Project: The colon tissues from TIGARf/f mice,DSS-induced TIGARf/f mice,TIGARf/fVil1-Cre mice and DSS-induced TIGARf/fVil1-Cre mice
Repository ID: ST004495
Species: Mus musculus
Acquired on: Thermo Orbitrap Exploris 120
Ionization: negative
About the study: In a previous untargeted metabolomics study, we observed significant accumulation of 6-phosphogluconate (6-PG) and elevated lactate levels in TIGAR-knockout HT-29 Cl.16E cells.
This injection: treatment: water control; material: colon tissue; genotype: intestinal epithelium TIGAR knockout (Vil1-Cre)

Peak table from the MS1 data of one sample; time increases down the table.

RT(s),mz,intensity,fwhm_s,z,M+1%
65,447.346,1.7e5,2,-,-
65,487.074,1.5e5,1,-,-
65,385.178,1.5e5,1,-,-
65,291.233,1.5e5,1,-,-
65,417.148,1.5e5,2,-,-
65,573.332,5.1e5,2,1,25
65,488.119,3.9e5,1,-,-
65,441.299,3.8e5,2,-,-
65,330.762,3.7e5,1,-,-
65,256.117,2.3e5,3,-,-
65,481.090,1.7e5,1,-,-
65,430.353,1.6e5,2,-,-
65,96.960,1.4e5,2,-,-
65,324.107,1.0e6,2,1,16
65,363.326,9.6e5,2,1,23
65,135.045,9.5e5,2,1,10
65,154.064,6.1e5,2,-,-
65,351.326,4.3e5,2,-,-
65,328.764,4.2e5,2,-,-
65,439.283,3.5e5,2,1,32
65,167.144,3.4e5,2,-,-
65,182.058,2.6e5,1,-,-
65,403.135,2.4e5,2,-,-
65,335.146,2.3e5,4,-,-
65,209.990,1.7e5,3,-,-
65,326.766,1.4e5,1,-,-
66,297.113,7.0e5,2,1,21
66,419.314,5.8e5,2,1,27
66,241.087,5.4e5,1,-,-
66,101.061,4.1e5,3,-,-
66,470.182,2.6e5,2,1,43
66,403.212,2.1e5,1,-,-
66,360.108,2.0e5,1,-,-
66,224.028,1.8e5,2,-,-
66,501.319,1.6e5,2,-,-
66,225.025,1.4e5,2,-,-
66,339.327,4.7e5,2,1,30
66,150.002,4.5e5,1,-,-
66,415.284,3.4e5,2,1,38
66,577.273,2.9e5,1,-,-
66,437.267,2.8e5,2,-,-
66,269.122,2.5e5,1,-,-
66,135.971,2.1e5,3,-,-
66,439.318,1.8e5,6,-,-
66,286.083,1.7e5,1,-,-
66,497.328,1.7e5,2,-,-
66,495.270,9.2e5,1,1,27
66,217.017,8.7e5,2,-,-
66,429.241,6.1e5,1,1,27
66,146.025,4.3e5,1,-,-
66,685.517,3.3e5,1,-,-
66,389.222,2.7e5,1,-,-
66,417.299,2.5e5,2,-,-
66,226.181,2.4e5,1,-,-
66,213.186,2.3e5,3,-,-
66,325.311,2.2e5,2,-,-
66,498.244,2.1e5,1,-,-
66,289.169,1.9e5,1,-,-
66,319.195,1.8e5,1,-,-
66,427.251,1.6e5,1,-,-
66,531.332,1.6e5,1,-,-
66,316.188,1.6e5,1,-,-
66,511.244,1.5e5,1,-,-
66,286.202,1.4e5,1,-,-
66,489.254,1.4e5,1,-,-
67,393.299,6.7e5,1,-,-
67,473.285,4.5e5,2,-,-
67,319.264,3.9e5,1,-,-
67,199.170,3.5e5,2,-,-
67,394.257,3.1e5,1,-,-
67,323.296,2.8e5,2,-,-
67,232.925,2.7e5,7,-,-
67,157.123,2.6e5,9,-,-
67,471.270,1.8e5,1,-,-
67,661.517,1.7e5,1,-,-
67,257.082,1.6e5,1,-,-
67,219.106,1.1e6,2,-,-
67,251.096,8.3e5,1,-,-
67,259.084,6.6e5,2,-,-
67,414.225,4.0e5,2,-,-
67,297.244,1.8e5,3,-,-
67,401.898,1.7e5,4,-,-
67,223.134,1.7e5,1,-,-
67,366.226,9.3e5,2,-,-
67,403.225,7.4e5,1,-,-
67,635.502,7.4e5,2,-,-
67,445.255,4.7e5,1,-,-
67,657.485,4.4e5,1,-,-
67,370.236,4.4e5,1,-,-
67,613.516,4.0e5,1,-,-
67,617.357,3.3e5,1,-,-
67,401.235,2.4e5,1,-,-
67,346.236,7.1e5,2,-,-
67,379.225,6.6e5,2,-,-
67,447.270,6.4e5,2,-,-
67,458.239,3.8e5,1,-,-
67,535.273,2.4e5,1,-,-
68,368.220,1.1e6,2,1,26
68,401.210,1.1e6,2,-,-
68,625.460,9.6e5,1,1,51
68,129.056,9.4e5,2,-,-
68,361.191,8.5e5,2,-,-
68,443.356,8.2e5,1,-,-
68,317.161,5.2e5,2,-,-
68,341.222,4.4e5,2,-,-
68,467.239,4.4e5,2,-,-
68,399.218,4.1e5,3,-,-
68,733.433,3.2e5,2,-,-
68,623.444,3.1e5,1,-,-
68,187.051,8.6e5,2,-,-
68,691.489,8.5e5,1,-,-
68,377.236,7.4e5,2,-,-
68,70.817,7.3e5,2,-,-
68,655.470,6.8e5,2,-,-
68,75.809,6.7e5,1,-,-
68,671.520,4.8e5,1,-,-
68,645.429,4.8e5,1,-,-
68,236.096,4.5e5,1,-,-
68,669.504,4.5e5,1,-,-
68,713.466,4.4e5,2,-,-
68,205.196,4.3e5,1,-,-
68,711.456,4.2e5,2,-,-
68,70.313,3.8e5,1,-,-
68,159.056,3.2e5,1,-,-
68,182.046,7.1e5,4,-,-
68,563.504,6.6e5,1,-,-
68,114.934,4.4e5,76,-,-
68,203.074,3.6e5,2,-,-
68,225.951,2.8e5,3,-,-
68,461.224,2.0e5,2,-,-
69,258.088,8.9e5,1,-,-
69,583.471,7.5e5,1,-,-
69,351.251,4.3e5,2,-,-
69,425.209,4.1e5,1,-,-
69,344.220,4.0e5,1,-,-
69,183.103,3.8e5,1,-,-
69,383.221,3.3e5,1,-,-
69,75.009,2.7e5,3,-,-
69,559.471,8.4e5,2,-,-
69,549.320,5.7e5,3,-,-
69,223.134,4.5e5,1,-,-
69,393.228,8.3e5,1,-,-
69,498.354,8.1e5,4,-,-
69,299.027,6.8e5,2,-,-
69,188.059,5.2e5,1,-,-
69,134.047,3.7e5,18,-,-
69,393.267,3.3e5,2,-,-
70,178.051,7.2e5,1,-,-
70,687.457,6.8e5,1,-,-
70,214.099,4.7e5,1,-,-
70,691.599,4.6e5,2,-,-
70,628.413,4.5e5,2,-,-
70,78.919,2.8e5,42,-,-
70,631.432,8.5e5,2,1,42
70,375.257,5.4e5,2,-,-
70,893.679,5.0e5,1,-,-
70,609.441,4.6e5,2,-,-
70,478.365,2.8e5,11,-,-
70,359.221,2.1e5,2,-,-
70,159.939,2.0e5,2,-,-
70,166.994,1.9e5,2,-,-
70,169.877,1.6e5,16,-,-
70,685.431,8.4e5,2,1,46
70,313.192,8.2e5,2,-,-
70,618.432,5.0e5,2,-,-
70,413.221,4.7e5,2,-,-
70,697.461,4.4e5,2,-,-
70,461.293,4.1e5,2,-,-
70,356.184,3.8e5,2,-,-
70,432.193,3.7e5,2,-,-
70,339.290,3.0e5,2,-,-
70,443.247,2.6e5,5,-,-
70,94.981,1.9e5,14,-,-
71,323.220,1.1e6,2,-,-
71,422.213,5.6e5,2,-,-
71,239.202,5.0e5,1,-,-
71,435.213,4.1e5,2,-,-
71,239.094,3.6e5,1,-,-
71,519.439,3.3e5,1,-,-
71,185.155,2.6e5,2,-,-
71,239.060,2.5e5,4,-,-
71,489.213,5.8e5,4,-,-
71,501.242,5.7e5,1,-,-
71,491.322,5.4e5,1,-,-
71,472.197,2.4e5,1,-,-
71,517.216,2.0e5,1,-,-
71,212.075,1.8e5,42,-,-
71,240.078,1.8e5,1,-,-
71,154.947,1.5e5,9,-,-
71,173.072,1.4e5,2,-,-
71,172.064,1.0e6,2,-,-
71,269.046,4.9e5,1,-,-
71,231.944,4.0e5,9,-,-
71,159.056,3.7e5,2,-,-
71,237.080,3.1e5,2,-,-
71,171.103,2.7e5,2,-,-
71,290.089,2.6e5,1,-,-
71,155.010,2.2e5,1,-,-
71,397.222,2.1e5,14,-,-
71,407.328,1.9e5,14,-,-
71,583.245,1.7e5,1,-,-
71,250.145,1.5e5,50,-,-
71,505.423,5.4e5,1,1,38
71,313.275,4.8e5,2,-,-
71,587.427,3.7e5,1,1,33
71,442.139,3.5e5,1,1,36
71,321.174,1.9e5,1,-,-
71,415.120,1.6e5,1,-,-
71,450.333,1.4e5,12,-,-
71,165.019,1.4e5,13,-,-
72,312.180,6.5e5,1,-,-
72,292.189,5.3e5,1,-,-
72,477.392,3.9e5,1,-,-
72,166.015,3.8e5,2,-,-
72,323.190,2.8e5,1,-,-
72,559.396,2.7e5,1,-,-
72,301.166,2.6e5,12,-,-
72,401.898,2.0e5,9,-,-
72,394.182,1.9e5,1,-,-
72,379.143,1.6e5,1,-,-
72,489.186,1.5e5,2,-,-
72,165.067,7.6e5,2,-,-
72,473.211,4.7e5,2,1,26
72,255.066,3.8e5,2,-,-
72,467.349,3.4e5,14,-,-
72,285.160,1.9e5,1,-,-
72,385.190,1.8e5,1,-,-
72,555.214,1.6e5,1,-,-
72,403.163,1.4e5,1,-,-
72,311.259,5.0e5,3,1,21
72,119.947,3.3e5,19,-,-
72,259.072,2.4e5,2,-,-
72,319.228,2.1e5,3,-,-
72,389.193,1.4e5,2,-,-
72,85.029,1.3e5,5,-,-
73,333.008,2.2e5,2,-,-
73,154.051,1.9e5,1,-,-
73,115.040,8.0e5,2,-,-
73,379.246,3.0e5,3,-,-
73,735.305,2.3e5,2,-,-
73,411.317,1.6e5,12,-,-
73,289.181,1.4e5,1,-,-
73,225.994,1.4e5,9,-,-
73,72.590,1.3e5,1,-,-
73,249.186,9.0e5,2,1,15
73,387.026,4.1e5,9,-,-
73,295.189,3.9e5,2,-,-
73,519.369,3.4e5,2,1,32
73,217.017,2.6e5,2,-,-
73,429.191,2.3e5,2,-,-
73,331.189,1.5e5,1,-,-
73,305.174,5.9e5,1,1,17
73,223.020,5.0e5,9,-,-
73,439.317,2.2e5,11,-,-
73,454.292,1.9e5,1,-,-
73,379.296,1.4e5,11,-,-
74,285.099,2.6e5,2,-,-
74,369.276,2.5e5,2,-,-
74,353.306,1.5e5,4,-,-
74,201.067,8.1e5,2,1,10
74,481.299,3.5e5,2,1,26
74,341.179,1.4e5,3,-,-
74,537.289,1.4e5,2,-,-
75,363.176,5.7e5,2,1,13
75,264.158,3.1e5,1,-,-
75,284.148,2.9e5,2,-,-
75,297.147,2.0e5,1,-,-
75,283.228,1.9e5,2,-,-
75,527.182,1.4e5,2,-,-
75,357.159,1.3e5,1,-,-
75,84.951,4.7e5,2,-,-
75,340.202,2.9e5,13,-,-
75,124.002,2.8e5,10,-,-
75,483.314,2.4e5,2,-,-
75,102.010,1.8e5,6,-,-
75,215.046,1.4e5,1,-,-
75,317.190,6.0e5,1,1,14
75,290.180,3.0e5,1,-,-
75,445.186,5.5e5,3,1,26
75,149.061,3.3e5,5,-,-
75,347.259,2.9e5,2,-,-
75,519.369,2.1e5,1,-,-
75,279.158,1.8e5,2,-,-
75,221.049,1.4e5,2,-,-
76,197.155,9.5e5,2,1,16
76,345.204,6.5e5,1,1,19
76,305.212,6.4e5,2,1,21
76,405.226,3.5e5,2,-,-
76,427.207,2.1e5,1,-,-
76,312.172,1.9e5,12,-,-
76,227.031,1.6e5,3,-,-
76,408.201,1.5e5,1,-,-
76,351.215,3.8e5,2,1,16
76,315.254,3.6e5,2,-,-
76,160.041,3.4e5,2,-,-
76,396.267,2.4e5,2,-,-
76,211.170,1.5e5,2,-,-
76,397.257,1.4e5,2,-,-
76,279.197,1.0e6,2,1,17
76,267.158,5.5e5,1,-,-
76,207.012,2.8e5,1,-,-
76,361.200,1.5e5,1,-,-
76,299.133,1.4e5,2,-,-
77,533.384,1.8e5,2,1,35
77,118.927,1.6e5,16,-,-
77,299.163,9.8e5,2,1,17
77,178.995,5.5e5,2,-,-
77,362.158,4.3e5,2,1,19
77,315.137,4.1e5,2,1,18
77,397.139,3.5e5,2,-,-
77,151.985,3.2e5,2,-,-
77,577.351,2.3e5,1,-,-
77,463.169,1.9e5,2,-,-
77,523.190,1.8e5,1,-,-
77,303.175,1.3e5,1,-,-
77,225.111,6.7e5,2,1,12
77,178.051,5.5e5,7,-,-
77,267.124,2.2e5,5,-,-
77,227.094,2.8e5,5,-,-
77,434.294,1.4e5,1,-,-
78,305.023,6.6e5,9,-,-
78,223.170,3.3e5,1,-,-
78,225.927,3.1e5,9,-,-
78,323.259,1.8e5,3,-,-
78,211.947,1.7e5,9,-,-
78,469.029,1.7e5,8,-,-
78,217.062,1.6e5,2,-,-
78,496.384,1.5e5,14,-,-
78,362.171,6.4e5,2,1,19
78,313.275,3.4e5,4,-,-
78,308.190,2.1e5,1,-,-
78,244.897,5.9e5,11,-,-
78,253.217,5.6e5,1,1,22
78,198.904,4.5e5,11,-,-
78,435.359,1.6e5,11,-,-
78,190.859,1.5e5,10,-,-
78,289.159,7.2e5,1,-,-
78,262.148,7.1e5,1,1,12
78,253.051,7.0e5,2,1,20
78,321.244,4.5e5,3,1,22
78,167.020,3.7e5,2,-,-
78,248.068,3.3e5,2,-,-
78,171.885,2.8e5,11,-,-
78,335.146,2.4e5,2,-,-
78,149.010,2.1e5,2,-,-
78,275.067,1.9e5,3,-,-
78,417.148,1.8e5,2,-,-
78,100.004,1.6e5,4,-,-
78,256.117,1.3e5,1,-,-
79,381.262,3.0e5,3,1,23
79,261.088,1.8e5,2,-,-
79,124.991,1.7e5,1,-,-
79,311.259,1.3e5,4,-,-
79,472.346,9.8e5,1,1,24
79,189.067,4.7e5,1,-,-
79,151.051,2.5e5,2,-,-
79,345.243,2.1e5,1,-,-
79,224.166,1.7e5,1,-,-
79,224.515,1.7e5,1,-,-
79,167.046,1.4e5,1,-,-
79,159.056,5.9e5,1,-,-
79,287.223,5.3e5,2,1,20
79,369.226,3.0e5,3,-,-
79,352.216,1.6e5,1,-,-
79,307.228,1.4e5,2,-,-
80,85.004,1.1e6,1,-,-
80,446.331,6.5e5,1,1,27
80,96.167,5.3e5,1,-,-
80,735.496,2.6e5,2,1,45
80,343.227,2.4e5,4,-,-
80,458.331,2.2e5,1,-,-
80,436.253,1.8e5,2,-,-
80,471.333,1.4e5,3,-,-
80,444.315,1.0e6,2,1,26
80,196.025,9.4e5,1,-,-
80,733.482,3.6e5,1,1,52
80,180.031,3.4e5,5,-,-
80,401.231,3.2e5,2,1,23
80,466.299,3.0e5,2,-,-
80,377.231,2.1e5,3,-,-
80,737.512,1.9e5,2,-,-
80,183.139,3.0e5,4,-,-
80,951.481,1.8e5,3,-,-
80,495.278,1.7e5,1,-,-
80,273.186,1.5e5,1,-,-
80,709.481,5.9e5,2,1,47
80,199.007,4.2e5,1,-,-
80,241.145,3.6e5,2,-,-
80,438.268,3.3e5,1,-,-
80,315.113,2.3e5,1,-,-
80,403.132,2.3e5,1,-,-
80,218.877,2.2e5,12,-,-
80,432.251,1.5e5,1,-,-
81,418.299,7.8e5,1,-,-
81,285.244,4.7e5,2,-,-
81,416.284,4.1e5,1,-,-
81,96.392,4.1e5,2,-,-
81,321.130,3.8e5,2,-,-
81,951.535,3.7e5,3,-,-
81,293.212,3.2e5,3,-,-
